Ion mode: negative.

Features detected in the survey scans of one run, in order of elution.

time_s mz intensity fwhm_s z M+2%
455 220.832 1.3e1 16 - -
455 329.237 8.1e0 10 - -
455 482.737 4.1e0 7 - -
456 148.902 1.7e1 17 - -
456 340.857 1.2e1 7 - -
456 301.775 9.1e0 7 - -
457 222.827 8.2e0 19 - -
457 527.690 8.1e0 9 - -
457 533.752 6.1e0 5 - -
458 238.869 9.1e0 8 - -
458 175.899 5.1e0 8 - -
459 316.869 1.1e1 12 - -
459 187.128 8.1e0 10 - -
460 246.944 2.0e1 9 - -
460 176.860 8.4e0 13 - -
461 187.888 1.2e1 11 - -
461 189.854 4.7e0 10 - -
462 302.786 1.6e1 13 - -
463 186.891 1.1e1 18 - -
463 611.350 1.0e1 7 - -
463 184.893 9.7e0 13 - -
465 112.988 9.1e0 13 - -
466 246.937 1.9e1 15 - -
466 142.900 1.8e1 22 - -
466 190.893 1.7e1 8 - -
466 100.936 1.6e1 7 - -
466 103.918 8.1e0 19 - -
466 216.828 7.1e0 8 - -
467 217.820 7.6e0 12 - -
469 305.785 1.6e1 10 - -
469 102.953 1.6e1 9 - -
469 457.798 9.1e0 16 - -
469 300.779 7.1e0 9 - -
470 189.891 1.0e1 9 - -
470 316.873 9.1e0 15 - -
471 190.889 1.7e1 42 - -
471 145.931 6.1e0 7 - -
472 218.829 1.1e1 8 - -
472 261.824 8.1e0 7 - -
473 250.946 1.3e1 9 - -
